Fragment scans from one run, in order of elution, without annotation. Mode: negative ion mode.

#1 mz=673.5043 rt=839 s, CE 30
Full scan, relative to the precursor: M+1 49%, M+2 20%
strong (>30%): 285.6451 575.8727 324.2751 80.9758

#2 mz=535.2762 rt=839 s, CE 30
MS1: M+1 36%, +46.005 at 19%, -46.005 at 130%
strong (>30%): 59.0139 97.0664 120.1243 118.5622

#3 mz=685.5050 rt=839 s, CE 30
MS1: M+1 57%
strong (>30%): 74.9726 253.2158 306.2732 182.7108

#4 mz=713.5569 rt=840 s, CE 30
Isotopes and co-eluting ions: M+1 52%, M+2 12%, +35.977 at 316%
strong (>30%): 267.2329 240.8700 661.8086 98.9892

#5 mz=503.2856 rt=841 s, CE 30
strong (>30%): 59.0139 163.4823 410.0548 136.1440

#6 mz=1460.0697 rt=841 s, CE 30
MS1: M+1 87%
strong (>30%): 281.2488 267.2328
medium (5-30%): 742.5428 716.5286 269.2496 282.2537 255.2334
weak (<5%): 933.9511 563.3192 717.5192 213.2735 340.8427

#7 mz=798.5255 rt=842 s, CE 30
strong (>30%): 281.2488 267.2328
medium (5-30%): 293.2483 716.5258 269.2502 255.2337 253.2183 308.2695 295.2671 282.2513 277.7130 118.8660 275.2157 307.2661 355.7538 158.0773 651.0862

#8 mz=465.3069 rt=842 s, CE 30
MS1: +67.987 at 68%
strong (>30%): 59.0138 52.5811 64.3880
medium (5-30%): 94.6942 82.2924 100.2782 131.3431 50.4740 280.4941 71.8337 73.4457 85.6627 101.2484

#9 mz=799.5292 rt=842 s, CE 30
strong (>30%): 281.2490 282.2535 267.2354 717.5214 269.2486 268.2359 293.2516
medium (5-30%): 146.9187 643.4247

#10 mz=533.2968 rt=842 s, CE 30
strong (>30%): 59.0139 327.9456 424.5191 176.1420

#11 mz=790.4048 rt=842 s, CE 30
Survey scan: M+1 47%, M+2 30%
strong (>30%): 342.1188 96.9630 242.2431 239.9882

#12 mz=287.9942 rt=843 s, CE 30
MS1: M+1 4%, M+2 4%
strong (>30%): 59.0138
medium (5-30%): 227.9731 203.9739
weak (<5%): 185.9634

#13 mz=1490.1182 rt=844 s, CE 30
strong (>30%): 281.2500 253.2180 267.2343 716.5292 717.5293
medium (5-30%): 282.2530 283.2677 268.2376 589.4315 646.0671 431.2470

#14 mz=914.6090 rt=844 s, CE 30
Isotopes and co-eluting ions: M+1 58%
strong (>30%): 141.0167
medium (5-30%): 184.6239 142.3149 127.1734

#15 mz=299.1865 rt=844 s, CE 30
strong (>30%): 299.1889 87.0091 59.0137 230.1142 63.0054

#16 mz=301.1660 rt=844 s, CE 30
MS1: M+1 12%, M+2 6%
strong (>30%): 301.1662
medium (5-30%): 217.0722 285.1347
weak (<5%): 59.0138 87.0090

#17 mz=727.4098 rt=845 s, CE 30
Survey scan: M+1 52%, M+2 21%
strong (>30%): 301.1663
medium (5-30%): 279.2314 302.1686 217.0735
weak (<5%): 304.7077 279.1262 368.8404 657.8188

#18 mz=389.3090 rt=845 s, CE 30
strong (>30%): 59.0138
medium (5-30%): 83.9796
weak (<5%): 71.9926 97.0273

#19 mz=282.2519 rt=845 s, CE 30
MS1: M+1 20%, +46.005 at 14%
strong (>30%): 282.2520
medium (5-30%): 57.0344 99.0453 64.6375 111.8388 197.6713

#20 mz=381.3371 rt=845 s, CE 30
strong (>30%): 381.3335
medium (5-30%): 275.3840 359.9537 76.7293 319.5916 346.3093 165.5029

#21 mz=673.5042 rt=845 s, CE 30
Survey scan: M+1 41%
strong (>30%): 143.8413 174.8143 127.7814 112.9316

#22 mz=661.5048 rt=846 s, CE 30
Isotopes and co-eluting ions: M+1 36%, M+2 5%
strong (>30%): 134.0364 103.9603 103.7120 324.1472 258.6033

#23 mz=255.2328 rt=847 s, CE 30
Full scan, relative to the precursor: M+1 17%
strong (>30%): 255.2326
weak (<5%): 87.0087

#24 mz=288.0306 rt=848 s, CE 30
strong (>30%): 59.0138
medium (5-30%): 203.9725 227.9729
weak (<5%): 228.9806 185.9631 274.2302 71.0839

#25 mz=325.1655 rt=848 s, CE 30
strong (>30%): 267.1554

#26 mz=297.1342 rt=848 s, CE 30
strong (>30%): 169.0527

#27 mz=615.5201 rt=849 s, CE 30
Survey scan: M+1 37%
strong (>30%): 81.8893 181.6775 525.3026 235.6941

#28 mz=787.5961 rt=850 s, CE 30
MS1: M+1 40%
strong (>30%): 787.6005
medium (5-30%): 165.9930 542.9391 614.2820 287.1469 198.0192

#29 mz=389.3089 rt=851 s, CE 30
strong (>30%): 59.0138
medium (5-30%): 87.0081 177.7074 106.3360
weak (<5%): 124.0453 162.6196 128.3902 64.7664 52.2605 269.4037 51.6656 101.4197

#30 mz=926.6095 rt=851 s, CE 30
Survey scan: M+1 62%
strong (>30%): 141.0169
medium (5-30%): 405.4077
weak (<5%): 649.8137 388.2548

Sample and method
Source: Caenorhabditis elegans
MS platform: Thermo Orbitrap ID-X Tribrid
Medium: NGM plates with OP50, 51 mM NaCl
Time: day 1 adult
Genotype: wild type
Material: whole worms (day 1 adults)
Method: negative mode lipidomics, C18
Run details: sample source: C.Elegans tissue
Dataset: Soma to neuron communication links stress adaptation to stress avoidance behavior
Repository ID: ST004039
